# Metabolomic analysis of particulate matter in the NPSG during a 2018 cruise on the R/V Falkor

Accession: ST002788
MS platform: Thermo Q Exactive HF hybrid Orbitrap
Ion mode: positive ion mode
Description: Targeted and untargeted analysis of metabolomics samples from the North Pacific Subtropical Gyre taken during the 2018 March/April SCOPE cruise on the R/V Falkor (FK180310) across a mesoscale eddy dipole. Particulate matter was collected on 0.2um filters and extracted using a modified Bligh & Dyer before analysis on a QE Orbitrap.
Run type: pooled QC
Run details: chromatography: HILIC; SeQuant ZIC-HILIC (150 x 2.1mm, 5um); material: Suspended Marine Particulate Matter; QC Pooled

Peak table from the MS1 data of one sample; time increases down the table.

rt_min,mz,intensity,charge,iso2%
0.45,149.117,2.3e5,-,-
0.45,450.307,6.5e4,-,-
0.45,184.105,5.8e4,-,-
0.45,167.154,4.7e4,-,-
0.45,338.181,4.3e4,-,-
0.45,452.249,4.2e4,-,-
0.46,337.206,9.7e4,-,-
0.46,464.286,9.1e4,-,-
0.46,344.207,8.5e4,-,-
0.46,147.102,8.1e4,-,-
0.46,330.228,7.6e4,-,-
0.46,454.265,5.9e4,-,-
0.46,284.149,5.1e4,-,-
0.46,317.160,5.0e4,-,-
0.48,376.233,2.5e5,-,-
0.48,319.195,7.3e4,-,-
0.48,281.174,5.4e4,-,-
0.48,235.132,4.9e4,-,-
0.49,64.017,1.1e5,-,-
0.49,448.291,9.7e4,-,-
0.49,358.222,6.6e4,-,-
0.49,460.290,4.8e4,-,-
0.49,336.326,4.0e4,-,-
0.51,316.212,1.8e5,-,-
0.51,346.186,9.9e4,-,-
0.51,321.211,9.1e4,-,-
0.51,466.302,7.3e4,-,-
0.51,243.159,4.2e4,-,-
0.53,152.128,4.8e4,-,-
0.53,244.118,4.4e4,-,-
0.54,232.191,4.7e4,-,-
0.54,376.269,4.4e4,-,-
0.56,335.226,5.9e4,-,-
0.56,416.265,5.3e4,-,-
0.56,426.270,4.4e4,-,-
0.57,450.270,9.3e4,-,-
0.57,398.994,6.8e4,-,-
0.57,89.060,5.0e4,-,-
0.59,310.222,5.2e4,-,-
0.59,124.004,4.1e4,-,-
0.60,330.264,5.4e4,-,-
0.60,295.153,4.1e4,-,-
0.62,88.113,8.5e4,-,-
0.63,281.138,5.8e4,-,-
0.63,357.968,5.4e4,-,-
0.63,140.107,4.7e4,-,-
0.63,420.223,4.2e4,-,-
0.66,227.092,4.5e4,-,-
0.68,466.265,6.5e4,-,-
0.68,117.091,5.6e4,-,-
0.68,140.079,5.3e4,-,-
0.68,460.290,4.9e4,-,-
0.68,152.128,4.6e4,-,-
0.68,394.208,4.3e4,-,-
0.71,265.143,5.2e4,-,-
0.71,315.143,4.0e4,-,-
0.73,172.116,4.9e4,-,-
0.81,462.307,4.6e4,-,-
0.81,71.050,4.6e4,-,-
0.82,87.056,5.4e4,-,-
0.84,346.259,5.5e4,-,-
0.85,102.034,5.6e4,-,-
0.85,149.060,5.1e4,-,-
0.87,157.170,4.4e4,-,-
0.87,259.154,4.4e4,-,-
0.88,173.081,5.0e4,-,-
0.88,379.216,4.7e4,-,-
0.88,260.222,4.7e4,-,-
0.88,385.221,4.4e4,-,-
0.88,126.092,4.1e4,-,-
0.90,112.051,5.6e4,-,-
0.90,343.212,4.6e4,-,-
0.91,265.143,5.1e4,-,-
0.93,85.077,4.5e4,-,-
0.94,236.149,5.7e4,-,-
0.94,351.221,5.6e4,-,-
0.94,315.143,5.0e4,-,-
0.94,142.123,4.6e4,-,-
0.96,117.091,4.4e4,-,-
0.96,97.102,4.1e4,-,-
0.97,240.123,6.3e4,-,-
0.97,87.092,5.5e4,-,-
0.97,452.250,4.8e4,-,-
0.97,388.269,4.6e4,-,-
0.97,152.128,4.0e4,-,-
0.99,89.060,6.0e4,-,-
1.01,137.107,5.0e4,-,-
1.01,315.301,4.6e4,-,-
1.01,158.027,4.3e4,-,-
1.02,85.029,4.5e4,-,-
1.02,87.056,4.3e4,-,-
1.07,420.223,5.0e4,-,-
1.07,157.122,4.5e4,-,-
1.08,222.149,6.1e4,-,-
1.08,399.200,5.5e4,-,-
1.08,398.994,5.2e4,-,-
1.08,149.060,5.2e4,-,-
1.08,157.170,5.0e4,-,-
1.08,265.143,4.9e4,-,-
1.08,126.092,4.6e4,-,-
1.10,117.103,4.7e4,-,-
1.10,276.217,4.5e4,-,-
1.11,214.107,5.9e4,-,-
1.11,295.153,5.6e4,-,-
1.11,251.985,5.3e4,-,-
1.11,279.159,5.2e4,-,-
1.11,243.207,5.0e4,-,-
1.13,87.056,4.7e4,-,-
1.16,448.254,6.7e4,-,-
1.16,330.227,4.6e4,-,-
1.16,87.092,4.5e4,-,-
1.17,205.122,4.8e4,-,-
1.20,138.055,5.3e4,-,-
1.22,272.970,2.7e5,-,-
1.22,153.102,5.5e4,-,-
1.22,147.081,5.1e4,-,-
1.22,284.149,4.7e4,-,-
1.22,97.102,4.5e4,-,-
1.22,354.051,4.3e4,-,-
1.24,420.223,5.4e4,-,-
1.24,230.175,4.6e4,-,-
1.24,355.174,4.5e4,-,-
1.24,343.212,4.3e4,-,-
1.25,327.142,6.6e4,-,-
1.25,244.118,5.3e4,-,-
1.25,235.132,5.1e4,-,-
1.25,193.086,4.5e4,-,-
1.27,294.952,9.3e4,-,-
1.27,278.211,4.8e4,-,-
1.28,345.191,5.7e4,-,-
1.30,357.099,1.7e5,-,-
1.31,128.107,4.3e4,-,-
1.31,248.186,4.2e4,-,-
1.33,313.044,4.4e4,-,-
1.34,60.064,6.0e4,-,-
1.34,383.205,5.1e4,-,-
1.34,85.029,4.4e4,-,-
1.36,184.097,4.8e4,-,-
1.36,111.067,4.8e4,-,-
1.39,137.107,5.8e4,-,-
1.39,142.123,5.5e4,-,-
1.39,323.187,4.3e4,-,-
1.40,411.989,4.6e4,-,-
1.42,317.160,7.2e4,-,-
1.42,83.086,5.3e4,-,-
1.42,385.221,5.1e4,-,-
1.42,338.181,4.9e4,-,-
1.42,214.107,4.6e4,-,-
1.42,284.295,4.6e4,-,-
1.42,350.254,4.3e4,-,-
1.43,394.208,5.0e4,-,-
1.43,167.118,5.0e4,-,-
1.43,244.118,4.8e4,-,-
1.43,330.228,4.4e4,-,-
1.43,149.082,4.4e4,-,-
1.45,369.189,5.9e4,-,-
1.45,149.060,4.7e4,-,-
1.46,325.164,7.5e4,-,-
1.46,138.055,5.4e4,-,-
1.46,452.249,5.3e4,-,-
1.46,454.265,5.2e4,-,-
1.46,188.092,4.7e4,-,-
1.48,462.270,6.1e4,-,-
1.48,172.116,5.2e4,-,-
1.48,406.207,5.2e4,-,-
1.48,198.113,4.3e4,-,-
1.50,332.243,5.3e4,-,-
1.50,117.103,5.1e4,-,-
1.50,235.132,4.8e4,-,-
1.51,223.169,5.2e4,-,-
1.51,355.174,5.1e4,-,-
1.51,313.045,5.0e4,-,-
1.51,284.149,4.8e4,-,-
1.53,313.127,4.8e4,-,-
1.53,110.069,4.4e4,-,-
1.54,121.966,5.2e4,-,-
1.54,157.170,5.0e4,-,-
1.56,415.212,9.1e4,-,-
1.56,378.309,7.3e4,-,-
1.56,339.180,5.5e4,-,-
1.56,230.175,5.0e4,-,-
1.57,287.148,1.2e5,-,-
1.57,271.116,1.1e5,-,-
1.57,432.238,8.9e4,-,-
1.57,137.133,6.0e4,-,-
1.57,387.200,5.3e4,-,-
1.57,362.181,5.2e4,-,-
1.57,330.264,4.8e4,-,-
1.59,239.164,1.0e5,-,-
1.59,253.105,7.6e4,-,-
1.59,295.153,5.6e4,-,-
1.59,251.985,5.3e4,-,-
1.59,340.197,5.3e4,-,-
1.59,323.187,4.9e4,-,-
1.59,343.212,4.6e4,-,-
1.60,237.911,6.8e4,-,-
1.60,119.069,6.8e4,-,-
1.60,283.191,5.0e4,-,-
1.60,345.191,4.8e4,-,-
1.62,272.186,1.1e5,-,-
1.62,318.112,7.7e4,-,-
1.62,158.027,7.2e4,-,-
1.62,172.116,6.1e4,-,-
1.63,192.138,6.5e4,-,-
1.63,216.086,5.9e4,-,-
1.65,98.985,2.1e5,-,-
1.65,255.159,2.0e5,-,-
1.65,228.196,1.9e5,-,-
1.65,280.176,1.8e5,-,-
1.65,211.109,1.0e5,-,-
1.65,263.149,9.5e4,-,-
1.65,167.154,4.3e4,-,-
1.66,236.149,1.7e5,-,-
1.66,219.123,9.2e4,-,-
1.66,309.169,5.2e4,-,-
1.66,360.275,5.1e4,-,-
1.66,454.265,4.9e4,-,-
1.66,369.228,4.8e4,-,-
1.66,300.217,4.6e4,-,-
1.68,217.107,1.7e5,-,-
1.68,211.097,1.1e5,-,-
1.69,149.060,1.2e5,-,-
1.69,220.133,8.0e4,-,-
1.69,161.133,6.3e4,-,-
1.71,84.056,4.6e4,-,-
1.73,520.333,7.3e4,-,-
1.74,193.086,4.7e4,-,-
1.74,84.012,4.7e4,-,-
1.77,476.307,1.6e5,-,-
1.77,194.154,7.7e4,-,-
1.77,462.271,7.5e4,-,-
1.80,99.092,1.4e5,-,-
1.80,209.154,1.1e5,-,-
1.80,225.149,1.1e5,-,-
1.80,193.144,9.2e4,-,-
1.80,266.173,8.1e4,-,-
1.80,297.132,7.0e4,-,-
1.80,399.200,5.7e4,-,-
1.80,227.164,5.3e4,-,-
1.80,248.186,5.0e4,-,-
1.80,180.175,5.0e4,-,-
1.80,105.045,4.6e4,-,-
1.82,169.122,1.5e5,-,-
1.82,177.128,1.3e5,-,-
1.82,158.118,1.1e5,-,-
1.82,190.032,8.7e4,-,-
1.82,289.249,7.9e4,-,-
1.82,281.174,7.1e4,-,-
1.82,85.029,5.9e4,-,-
1.82,420.223,5.2e4,-,-
1.82,338.181,5.0e4,-,-
1.82,97.102,5.0e4,-,-
1.85,327.201,1.6e5,-,-
1.88,273.170,7.6e4,-,-
1.88,172.105,6.5e4,-,-
1.88,124.112,5.9e4,-,-
1.91,385.111,1.2e5,-,-
1.93,212.165,2.5e5,-,-
1.93,230.175,1.8e5,-,-
1.93,159.117,7.0e4,-,-
1.93,358.260,6.4e4,-,-
1.93,336.326,6.2e4,-,-
1.93,232.191,6.0e4,-,-
1.93,279.159,5.6e4,-,-
1.93,406.208,5.1e4,-,-
1.94,93.070,2.1e5,-,-
1.94,151.112,1.9e5,-,-
1.96,147.931,2.0e5,-,-
1.96,149.931,1.7e5,-,-
1.96,316.176,1.2e5,-,-
1.96,279.890,9.5e4,-,-
1.96,149.133,9.0e4,-,-
1.96,277.890,8.6e4,-,-
1.96,319.195,6.8e4,-,-
1.96,268.154,6.4e4,-,-
1.96,222.149,6.1e4,-,-
1.96,140.079,6.0e4,-,-
1.96,355.174,5.5e4,-,-
1.96,220.154,5.3e4,-,-
1.97,302.196,1.6e5,-,-
1.97,228.160,9.4e4,-,-
1.97,153.102,6.1e4,-,-
1.99,173.117,9.2e4,-,-
1.99,281.138,6.9e4,-,-
2.00,160.133,1.5e5,-,-
2.00,117.103,1.1e5,-,-
2.00,117.091,8.7e4,-,-
2.00,93.041,5.6e4,-,-
2.02,152.128,1.5e5,-,-
2.02,169.050,1.3e5,-,-
2.04,216.160,1.9e5,-,-
2.04,135.081,1.7e5,-,-
2.04,251.128,1.2e5,-,-
2.04,261.133,1.1e5,-,-
2.04,191.107,1.0e5,-,-
2.04,340.197,9.2e4,-,-
2.04,133.086,8.9e4,-,-
2.04,313.126,8.2e4,-,-
2.04,434.275,7.5e4,-,-
2.04,288.144,6.8e4,-,-
2.04,381.231,6.8e4,-,-
2.04,110.105,6.7e4,-,-
2.04,235.132,6.5e4,-,-
2.04,193.086,6.5e4,-,-
2.04,388.233,6.3e4,-,-
2.04,140.107,5.3e4,-,-
2.05,245.139,2.7e5,-,-
2.05,308.170,2.7e5,-,-
2.05,201.112,2.5e5,-,-
2.05,243.123,2.4e5,-,-
2.05,181.086,2.3e5,-,-
2.05,227.175,2.2e5,-,-
2.05,185.117,2.2e5,-,-
2.05,225.112,2.2e5,-,-
2.05,111.044,2.1e5,-,-
2.05,209.117,2.0e5,-,-
2.05,285.132,1.9e5,-,-
2.05,210.160,1.9e5,-,-
2.05,260.150,1.9e5,-,-
2.05,149.096,1.6e5,-,-
2.05,226.144,1.6e5,-,-
2.05,151.075,1.6e5,-,-
2.05,244.155,1.5e5,-,-
2.05,187.144,1.4e5,-,-
2.05,258.134,1.3e5,-,-
2.05,152.107,1.3e5,-,-
2.05,241.107,1.2e5,-,-
2.05,283.115,1.2e5,-,-
2.05,163.112,1.2e5,-,-
2.05,229.107,1.1e5,-,-
2.05,227.092,1.1e5,-,-
2.05,214.144,1.1e5,-,-
2.05,231.123,1.0e5,-,-
2.05,161.096,9.7e4,-,-
2.05,207.102,9.6e4,-,-
2.05,143.070,9.5e4,-,-
2.05,221.117,9.3e4,-,-
2.05,234.077,9.1e4,-,-
2.05,203.092,8.9e4,-,-
2.05,141.054,8.8e4,-,-
2.05,225.123,8.8e4,-,-
2.05,258.170,8.7e4,-,-
2.05,315.143,8.5e4,-,-
2.05,354.212,8.2e4,-,-
2.05,197.081,8.0e4,-,-
2.05,311.147,7.2e4,-,-
2.05,289.165,6.7e4,-,-
2.05,327.142,6.5e4,-,-
2.05,259.154,6.4e4,-,-
2.05,336.165,6.4e4,-,-
2.05,71.050,6.1e4,-,-
2.05,152.082,5.9e4,-,-
2.05,358.222,5.8e4,-,-
2.05,73.532,5.6e4,-,-
2.07,155.070,2.7e5,-,-
2.07,264.144,2.4e5,-,-
2.07,167.071,2.3e5,-,-
2.07,105.070,2.1e5,-,-
2.07,187.097,1.8e5,-,-
2.07,154.086,1.5e5,-,-
2.07,242.139,1.3e5,-,-
2.07,210.113,1.3e5,-,-
2.07,173.081,1.2e5,-,-
2.07,247.167,1.2e5,-,-
2.07,232.118,1.2e5,-,-
2.07,226.108,1.1e5,-,-
2.07,163.075,1.0e5,-,-
2.07,196.097,9.3e4,-,-
2.07,178.086,8.7e4,-,-
2.07,240.123,7.7e4,-,-
2.07,362.181,7.3e4,-,-
2.07,394.208,7.2e4,-,-
2.07,244.118,7.0e4,-,-
2.07,218.102,6.9e4,-,-
2.07,237.112,6.6e4,-,-
2.07,126.092,6.4e4,-,-
2.07,142.086,6.3e4,-,-
2.07,338.181,6.2e4,-,-
2.07,402.249,5.9e4,-,-
2.08,190.108,2.6e5,-,-
2.08,212.128,2.2e5,-,-
2.08,110.072,1.8e5,-,-
2.08,228.123,1.6e5,-,-
2.08,151.087,1.4e5,-,-
2.08,121.065,1.3e5,-,-
2.08,220.118,9.2e4,-,-
2.08,184.097,8.1e4,-,-
2.08,214.107,8.0e4,-,-
2.08,300.181,7.8e4,-,-
2.08,198.113,7.0e4,-,-
2.08,297.050,6.6e4,-,-
2.08,188.092,6.2e4,-,-
2.10,225.207,9.8e4,-,-
2.11,102.034,7.0e4,-,-
2.11,83.015,6.8e4,-,-
2.11,313.045,4.5e4,-,-
2.13,225.021,7.0e4,-,-
2.14,128.107,5.8e4,-,-
2.19,140.079,4.9e4,-,-
2.20,89.060,1.4e5,-,-
